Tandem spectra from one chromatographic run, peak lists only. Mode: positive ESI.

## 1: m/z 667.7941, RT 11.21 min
117.0904 (4)
175.1340 (3)
186.1255 (2)
233.1761 (2)
313.1991 (3)
331.2132 (2)
351.2259 (2)
371.2413 (3)
380.2480 (4)
380.7497 (3)
389.2525 (6)
409.2673 (5)
409.7716 (3)
438.2902 (6)
438.7902 (3)
447.2955 (8)
467.3098 (6)
467.8121 (3)
496.3327 (6)
496.8354 (2)
505.3370 (7)
506.3393 (2)
525.3553 (4)
563.3801 (5)
564.3816 (2)
621.4202 (6)
622.4206 (2)
667.7931 (100)

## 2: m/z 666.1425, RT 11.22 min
117.0910 (70)
157.1221 (27)
175.1343 (59)
186.1258 (47)
215.1463 (26)
233.1747 (26)
313.1992 (30)
331.2107 (30)
351.2268 (32)
371.2428 (26)
380.2484 (51)
389.2537 (98)
409.2672 (71)
409.7696 (32)
438.2890 (82)
438.7914 (36)
447.2929 (100)
467.3104 (74)
467.8125 (30)
496.3314 (50)
496.8328 (26)
505.3375 (93)
506.3430 (28)
525.3510 (48)
563.3798 (80)
564.3848 (27)
621.4224 (90)
622.4235 (35)

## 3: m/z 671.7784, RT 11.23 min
174.0724 (5)
175.0717 (3)
175.1326 (3)
203.0943 (6)
209.0312 (4)
232.1153 (5)
249.0604 (4)
261.1400 (4)
290.1615 (3)
307.1065 (5)
365.1478 (4)
389.2538 (3)
405.1761 (3)
423.1918 (3)
447.2990 (4)
481.2372 (3)
505.3350 (4)
539.2758 (3)
563.3729 (5)
597.3160 (3)
621.4282 (5)
655.3596 (4)
667.7919 (16)
668.1290 (100)
668.4616 (82)
668.7968 (37)
669.1340 (8)
669.4677 (5)

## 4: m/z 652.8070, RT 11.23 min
87.0459 (16)
99.0803 (15)
108.0862 (35)
115.0763 (13)
117.0912 (20)
137.1087 (5)
157.1040 (4)
157.1241 (13)
159.1371 (4)
166.1249 (9)
175.1344 (19)
186.1249 (7)
195.1510 (12)
233.1748 (7)
291.2189 (5)
311.1056 (4)
311.1917 (4)
313.2071 (4)
331.2087 (4)
337.1049 (100)
338.1113 (18)
389.2505 (9)
447.2913 (9)
487.3297 (6)
503.3204 (4)
505.3410 (11)
563.3772 (6)
621.4244 (10)

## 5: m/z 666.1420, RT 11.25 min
117.0914 (65)
157.1037 (25)
175.1344 (41)
186.1251 (49)
233.1760 (26)
313.2008 (38)
331.2095 (22)
351.2266 (29)
371.2408 (37)
380.2492 (45)
380.7522 (21)
389.2542 (69)
409.2672 (59)
409.7737 (31)
429.2861 (21)
438.2914 (69)
438.7925 (30)
447.2958 (100)
467.3137 (51)
467.8126 (28)
496.3313 (47)
496.8354 (25)
505.3376 (74)
525.3538 (29)
563.3786 (70)
564.3849 (22)
621.4214 (79)
622.4230 (25)

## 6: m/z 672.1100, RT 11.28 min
174.0732 (20)
203.0933 (19)
204.0910 (7)
232.1164 (11)
233.1149 (8)
247.0490 (9)
249.0635 (12)
251.0582 (7)
261.1355 (8)
290.1596 (5)
305.0897 (8)
307.1032 (8)
309.1017 (7)
365.1470 (8)
389.2554 (5)
423.1872 (7)
447.2930 (6)
505.3361 (12)
539.2755 (8)
563.3783 (10)
597.3141 (8)
621.4177 (18)
622.4242 (6)
655.3587 (8)
668.1299 (25)
668.4617 (100)
668.7964 (76)
669.1270 (33)

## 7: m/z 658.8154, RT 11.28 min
115.0767 (20)
117.0913 (100)
157.1051 (33)
157.1222 (23)
175.1338 (55)
233.1750 (33)
313.1971 (37)
322.2080 (20)
331.2098 (29)
351.2268 (36)
371.2446 (34)
380.2517 (60)
389.2497 (68)
409.2697 (61)
409.7693 (31)
438.2902 (90)
438.7923 (37)
447.2947 (84)
448.2994 (28)
467.3132 (57)
467.8165 (29)
496.3295 (54)
496.8369 (39)
505.3347 (69)
506.3378 (21)
525.3528 (37)
563.3779 (41)
621.4218 (42)

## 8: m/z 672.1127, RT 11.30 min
174.0716 (13)
203.0950 (11)
209.0326 (11)
211.0266 (5)
232.1138 (8)
247.0498 (6)
249.0618 (15)
251.0559 (8)
261.1371 (11)
305.0901 (5)
307.1041 (10)
309.0995 (6)
365.1491 (10)
389.2534 (6)
423.1881 (5)
481.2349 (6)
505.3392 (7)
539.2798 (5)
563.3777 (11)
564.3837 (6)
597.3159 (7)
621.4199 (11)
655.3643 (7)
668.1315 (19)
668.4633 (100)
668.7975 (61)
669.1302 (26)
669.4689 (5)

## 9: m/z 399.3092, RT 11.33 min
115.9637 (6)
116.9718 (9)
117.9592 (5)
133.1031 (3)
147.1176 (11)
159.1225 (3)
191.1449 (4)
208.0428 (5)
246.0927 (4)
248.0726 (10)
264.1017 (11)
265.1087 (3)
271.1102 (3)
278.0830 (3)
324.6531 (5)
345.1647 (4)
352.6814 (27)
353.1831 (8)
353.6755 (5)
397.2923 (4)
399.3110 (100)

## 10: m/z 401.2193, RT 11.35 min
115.9660 (5)
116.9718 (10)
133.1024 (5)
133.9750 (9)
147.1183 (12)
177.9805 (5)
191.1443 (7)
208.0386 (4)
246.0954 (7)
248.0717 (11)
250.0639 (8)
264.0641 (4)
264.1047 (16)
266.1013 (4)
267.0941 (6)
271.1115 (5)
325.1516 (6)
344.6687 (4)
348.9893 (4)
352.6795 (49)
353.1831 (24)
353.6768 (14)
354.1769 (7)
399.3099 (100)

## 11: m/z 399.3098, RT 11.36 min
115.9634 (9)
117.9580 (3)
133.9769 (4)
147.1175 (6)
161.1338 (3)
189.0049 (3)
246.0890 (3)
248.0442 (3)
248.0727 (8)
250.0731 (3)
264.1011 (7)
271.1102 (4)
325.1484 (3)
329.0486 (4)
344.6697 (4)
345.1665 (3)
352.6779 (24)
353.1813 (10)
353.6811 (8)
397.2927 (3)
399.3104 (100)

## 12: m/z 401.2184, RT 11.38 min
115.9648 (14)
116.9730 (7)
117.9592 (9)
133.9757 (7)
147.1181 (4)
208.0408 (5)
248.0698 (12)
264.1030 (9)
352.6818 (22)
353.1830 (10)
353.6738 (9)
354.1797 (6)
399.2321 (5)
399.3074 (100)

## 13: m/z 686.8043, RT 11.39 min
115.0772 (5)
117.0915 (11)
157.1052 (8)
174.0721 (7)
175.1339 (4)
185.1164 (3)
203.0917 (5)
233.1713 (3)
389.2430 (4)
409.2648 (5)
438.2761 (5)
438.7913 (4)
447.2949 (9)
448.2980 (3)
467.3107 (6)
467.8147 (3)
496.3226 (8)
496.8348 (3)
503.3156 (4)
505.3402 (7)
506.3491 (5)
525.3480 (4)
554.3628 (4)
563.3652 (5)
621.4205 (6)
679.4706 (9)
680.4704 (4)
686.8049 (100)

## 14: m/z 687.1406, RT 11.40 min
115.0757 (4)
117.0902 (4)
186.1271 (7)
215.1506 (3)
261.1336 (3)
313.1963 (3)
351.2288 (4)
371.2421 (3)
380.2469 (4)
380.7527 (3)
389.2518 (5)
409.2682 (6)
409.7786 (3)
438.2856 (5)
438.7920 (4)
445.2845 (3)
447.2970 (8)
467.3091 (4)
496.3287 (7)
496.8351 (3)
505.3363 (6)
561.3644 (3)
563.3800 (6)
621.4144 (5)
677.4485 (3)
679.4616 (5)
685.4445 (5)
687.1406 (100)

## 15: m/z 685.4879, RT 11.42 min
115.0765 (31)
117.0913 (95)
157.1211 (33)
175.1357 (58)
233.1743 (35)
244.1657 (49)
273.1851 (42)
313.1971 (41)
342.2158 (38)
380.2496 (51)
389.2555 (61)
409.2693 (65)
409.7675 (44)
438.2902 (69)
438.7893 (53)
447.2982 (100)
467.3092 (53)
467.8176 (34)
496.3304 (65)
505.3351 (83)
525.3535 (35)
525.8527 (36)
554.3763 (45)
563.3792 (77)
583.3973 (36)
621.4252 (65)
677.4569 (35)
679.4643 (84)

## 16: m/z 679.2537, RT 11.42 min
87.0452 (4)
99.0817 (4)
115.0761 (7)
117.0907 (7)
175.1318 (4)
186.1219 (4)
313.1997 (5)
337.1064 (45)
338.1085 (11)
365.1369 (100)
366.1416 (21)
367.1447 (5)
389.2477 (5)
409.2653 (5)
438.2911 (7)
447.2993 (10)
466.3084 (4)
467.3113 (8)
496.3310 (4)
496.8412 (3)
505.3447 (4)
525.3569 (4)
554.3738 (4)
563.3798 (6)
621.4312 (5)
676.7896 (15)
677.1280 (16)
677.4520 (10)

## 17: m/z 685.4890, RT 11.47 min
99.0804 (33)
117.0909 (89)
157.1216 (29)
175.1351 (59)
186.1254 (50)
233.1748 (48)
313.2040 (33)
351.2268 (30)
371.2417 (42)
380.2473 (51)
389.2527 (76)
409.2682 (68)
409.7678 (37)
438.2908 (84)
438.7939 (54)
447.2973 (100)
448.3049 (36)
467.3095 (76)
467.8195 (40)
496.3328 (78)
496.8350 (45)
505.3365 (96)
525.3537 (45)
554.3741 (28)
563.3765 (68)
621.4210 (84)
679.4656 (91)
680.4644 (29)

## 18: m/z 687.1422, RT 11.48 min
115.0767 (2)
117.0911 (5)
157.1030 (2)
157.1233 (2)
175.1333 (3)
186.1239 (4)
313.2018 (2)
351.2264 (3)
371.2432 (3)
380.2470 (5)
389.2514 (7)
409.2709 (8)
409.7744 (2)
438.2890 (6)
438.7896 (5)
447.2932 (8)
467.3099 (5)
467.8140 (3)
496.3322 (6)
496.8338 (3)
505.3387 (5)
525.3520 (4)
554.3732 (3)
563.3774 (6)
621.4193 (5)
679.4598 (7)
680.4616 (3)
687.1402 (100)

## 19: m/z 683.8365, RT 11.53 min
117.0915 (54)
175.1339 (41)
186.1243 (28)
233.1761 (40)
313.1999 (27)
331.2116 (29)
380.2490 (69)
380.7500 (27)
389.2513 (75)
409.2682 (62)
409.7746 (33)
438.2891 (100)
438.7923 (41)
447.2946 (99)
467.3099 (64)
467.8088 (23)
496.3320 (60)
496.8371 (26)
505.3380 (76)
506.3432 (24)
525.3530 (41)
525.8529 (27)
554.8745 (25)
563.3777 (67)
621.4224 (79)
622.4194 (23)
679.4614 (68)
680.4693 (31)

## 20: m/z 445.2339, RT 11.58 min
179.0685 (12)
259.0340 (6)
315.0965 (7)
371.1604 (3)
389.1728 (12)
443.2410 (4)
443.3373 (100)
445.2340 (23)

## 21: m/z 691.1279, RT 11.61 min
174.0715 (2)
203.0941 (2)
204.0894 (1)
209.0314 (1)
232.1151 (2)
247.0468 (2)
249.0638 (2)
261.1380 (2)
290.1584 (1)
307.1042 (2)
365.1513 (3)
423.1865 (2)
505.3369 (2)
539.2637 (1)
563.3745 (2)
621.4189 (3)
622.4265 (1)
679.4665 (4)
686.8001 (3)
687.1425 (14)
687.4745 (100)
687.8104 (74)
688.0455 (1)
688.1445 (40)
688.2728 (2)
688.4765 (11)
688.8127 (4)
689.1457 (1)

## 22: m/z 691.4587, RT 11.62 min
174.0723 (7)
203.0950 (6)
209.0324 (4)
232.1114 (4)
247.0506 (4)
249.0622 (5)
261.1355 (5)
307.1028 (6)
309.1047 (4)
347.1393 (3)
365.1452 (5)
389.2487 (3)
423.1930 (3)
425.1833 (3)
447.2930 (4)
481.2351 (3)
563.3806 (5)
564.3892 (3)
597.3174 (3)
621.4209 (6)
655.3579 (3)
679.4600 (10)
687.1331 (5)
687.4753 (24)
687.8105 (100)
688.1431 (67)
688.4762 (28)
688.8183 (7)

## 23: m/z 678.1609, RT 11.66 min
117.0907 (14)
157.1219 (7)
175.1321 (11)
186.1240 (8)
233.1756 (6)
313.2038 (8)
337.1067 (55)
338.1114 (11)
351.2310 (11)
365.1376 (100)
366.1417 (21)
380.2457 (13)
389.2523 (13)
409.2702 (25)
409.7723 (12)
438.2914 (22)
438.7949 (8)
447.2971 (21)
448.2977 (7)
467.3103 (22)
467.8148 (9)
496.3375 (17)
496.8316 (10)
505.3373 (16)
525.3555 (16)
554.3664 (7)
563.3745 (10)
621.4219 (10)

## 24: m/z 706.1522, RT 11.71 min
115.0771 (3)
117.0916 (7)
157.1031 (3)
175.1314 (5)
313.1994 (4)
331.2116 (3)
365.1375 (54)
366.1378 (9)
371.2387 (3)
380.2458 (7)
389.2564 (4)
409.2612 (4)
409.7696 (4)
437.2813 (5)
438.2900 (7)
438.7935 (4)
447.2950 (6)
467.3147 (5)
467.8121 (4)
487.3232 (3)
496.3276 (6)
496.8329 (4)
505.3376 (6)
563.3743 (7)
621.4137 (6)
679.4572 (7)
686.8083 (5)
706.1537 (100)

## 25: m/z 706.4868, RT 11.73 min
117.0925 (5)
157.1059 (4)
186.1250 (4)
313.1985 (2)
331.2069 (3)
342.2174 (2)
351.2301 (3)
365.1376 (46)
366.1430 (6)
380.2523 (5)
389.2560 (4)
409.2683 (7)
409.7741 (3)
429.2891 (2)
438.2912 (9)
438.7948 (4)
447.2928 (8)
466.3042 (3)
467.3112 (5)
496.3269 (4)
505.3396 (5)
554.8801 (4)
563.3776 (5)
621.4175 (4)
677.4480 (3)
679.4543 (4)
680.4641 (4)
706.4887 (100)

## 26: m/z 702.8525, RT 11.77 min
117.0911 (53)
157.1043 (24)
175.1345 (33)
186.1259 (33)
313.1991 (20)
365.1373 (100)
371.2405 (24)
380.2486 (38)
380.7520 (20)
389.2566 (29)
409.2703 (28)
409.7713 (23)
429.2859 (24)
438.2891 (63)
438.7929 (43)
447.2951 (53)
467.3115 (40)
467.8146 (30)
496.3347 (33)
505.3346 (41)
506.3375 (21)
525.3506 (32)
525.8539 (21)
554.3760 (32)
563.3796 (45)
621.4211 (41)
679.4625 (35)
680.4668 (22)

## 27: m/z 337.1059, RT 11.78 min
335.1818 (21)
337.1061 (100)

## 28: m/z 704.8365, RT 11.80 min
117.0905 (27)
157.1058 (14)
175.1344 (16)
186.1267 (18)
233.1756 (16)
342.2231 (13)
351.2273 (19)
365.1374 (100)
366.1422 (17)
380.2482 (36)
380.7496 (15)
389.2509 (36)
409.2669 (24)
409.7711 (16)
438.2931 (36)
438.7882 (18)
447.2921 (40)
467.3109 (29)
467.8136 (20)
496.3324 (39)
496.8340 (21)
505.3354 (38)
506.3420 (13)
525.3503 (20)
525.8562 (17)
563.3779 (31)
621.4214 (26)
679.4615 (36)

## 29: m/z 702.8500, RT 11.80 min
117.0898 (41)
157.1058 (27)
175.1324 (45)
186.1253 (33)
233.1771 (23)
331.2112 (24)
351.2264 (36)
365.1379 (100)
371.2450 (26)
380.2457 (42)
389.2516 (48)
409.2647 (47)
409.7717 (34)
438.2890 (72)
438.7916 (28)
447.2909 (70)
467.3087 (54)
467.8118 (32)
496.3369 (31)
505.3361 (58)
525.3555 (48)
554.3771 (29)
563.3857 (41)
583.3976 (29)
621.4185 (44)
622.4240 (30)
679.4605 (47)
680.4681 (29)

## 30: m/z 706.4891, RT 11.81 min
117.0909 (4)
175.1326 (3)
186.1235 (3)
233.1768 (2)
313.1999 (2)
331.2090 (2)
351.2277 (2)
365.1370 (14)
366.1385 (3)
371.2416 (2)
380.2481 (4)
389.2507 (4)
409.2711 (5)
409.7732 (2)
438.2911 (6)
438.7929 (2)
447.2928 (6)
467.3101 (5)
467.8148 (3)
496.3312 (4)
496.8315 (2)
505.3337 (5)
525.3529 (2)
525.8548 (2)
563.3765 (4)
621.4208 (4)
679.4664 (5)
706.4877 (100)

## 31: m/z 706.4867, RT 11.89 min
117.0909 (3)
157.1040 (2)
175.1327 (2)
186.1247 (2)
233.1757 (1)
313.2003 (2)
351.2265 (2)
365.1356 (5)
371.2422 (1)
380.2461 (3)
389.2505 (4)
409.2688 (5)
409.7688 (2)
438.2905 (5)
438.7918 (3)
447.2927 (5)
467.3101 (4)
467.8122 (2)
496.3321 (5)
496.8356 (2)
505.3340 (4)
525.3537 (3)
525.8557 (2)
554.3710 (3)
563.3787 (4)
621.4205 (4)
679.4590 (4)
706.4864 (100)

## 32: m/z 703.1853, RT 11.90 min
117.0908 (55)
175.1336 (33)
186.1244 (53)
233.1761 (33)
331.2101 (31)
351.2249 (33)
365.1373 (54)
380.2469 (66)
380.7475 (34)
389.2519 (79)
409.2688 (87)
409.7711 (36)
438.2897 (78)
438.7887 (61)
447.2933 (100)
467.3087 (97)
467.8119 (52)
496.3322 (97)
496.8311 (38)
505.3380 (70)
525.3528 (55)
525.8504 (44)
554.3699 (41)
563.3789 (48)
583.3954 (30)
621.4182 (62)
679.4623 (87)
680.4636 (30)

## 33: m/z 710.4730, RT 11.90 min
209.0311 (1)
365.1370 (15)
366.1412 (5)
447.2833 (1)
539.2748 (1)
563.3797 (1)
706.1451 (1)
706.2717 (1)
706.4882 (15)
706.6104 (2)
706.8215 (100)
706.9690 (1)
707.0348 (2)
707.1566 (64)
707.2771 (1)
707.4904 (28)
707.8234 (8)
708.1645 (3)

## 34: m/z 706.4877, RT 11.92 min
117.0911 (2)
175.1339 (2)
186.1237 (2)
313.1981 (2)
351.2278 (2)
365.1381 (5)
380.2473 (5)
389.2526 (4)
409.2688 (4)
409.7697 (2)
429.2850 (2)
438.2884 (5)
438.7901 (2)
447.2929 (5)
467.3103 (4)
467.8116 (2)
496.3303 (4)
496.8318 (2)
505.3347 (3)
525.3534 (4)
554.3745 (2)
554.8799 (2)
563.3771 (3)
583.3930 (2)
621.4204 (3)
679.4605 (4)
680.4661 (2)
706.4866 (100)

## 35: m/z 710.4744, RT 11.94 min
99.0812 (1)
203.0937 (2)
249.0676 (1)
307.1089 (1)
365.1374 (16)
366.1388 (6)
563.3773 (1)
621.4194 (1)
679.4645 (2)
706.1541 (2)
706.4880 (18)
706.6589 (2)
706.8212 (100)
706.9152 (2)
707.0327 (2)
707.1567 (76)
707.4903 (47)
707.8234 (12)
708.1567 (4)
708.4947 (1)

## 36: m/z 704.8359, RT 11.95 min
117.0900 (54)
157.1053 (32)
157.1209 (34)
175.1344 (47)
186.1246 (33)
233.1745 (37)
351.2271 (45)
365.1347 (89)
371.2415 (30)
380.2498 (80)
380.7480 (30)
389.2509 (71)
409.2690 (99)
409.7702 (54)
438.2881 (93)
438.7900 (48)
447.2930 (99)
467.3095 (83)
467.8114 (42)
496.3305 (75)
496.8354 (36)
505.3355 (100)
525.3511 (68)
525.8527 (43)
554.3732 (45)
563.3787 (83)
621.4199 (84)
679.4614 (95)

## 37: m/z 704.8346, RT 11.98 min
117.0907 (51)
157.1063 (29)
175.1331 (37)
186.1249 (39)
233.1747 (28)
313.1989 (29)
331.2086 (33)
365.1360 (100)
380.2466 (47)
380.7492 (36)
389.2528 (64)
409.2664 (69)
409.7731 (42)
438.2895 (87)
438.7903 (31)
447.2951 (89)
467.3099 (73)
467.8144 (43)
496.3301 (62)
496.8344 (42)
505.3350 (70)
525.3526 (59)
525.8554 (31)
554.3726 (38)
563.3770 (71)
621.4193 (63)
679.4630 (86)
680.4637 (29)

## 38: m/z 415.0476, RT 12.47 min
105.0338 (33)
149.0315 (3)
149.0600 (100)
150.0609 (9)
150.9834 (12)
168.9935 (8)
182.9762 (3)
194.9743 (3)
195.0088 (10)
212.9831 (14)
220.9902 (4)
230.9900 (5)
239.0013 (19)
240.0017 (4)
265.0166 (7)
282.0387 (3)
283.0266 (31)
284.0275 (4)
285.0629 (3)

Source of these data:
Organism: Homo sapiens
MS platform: maXis
Study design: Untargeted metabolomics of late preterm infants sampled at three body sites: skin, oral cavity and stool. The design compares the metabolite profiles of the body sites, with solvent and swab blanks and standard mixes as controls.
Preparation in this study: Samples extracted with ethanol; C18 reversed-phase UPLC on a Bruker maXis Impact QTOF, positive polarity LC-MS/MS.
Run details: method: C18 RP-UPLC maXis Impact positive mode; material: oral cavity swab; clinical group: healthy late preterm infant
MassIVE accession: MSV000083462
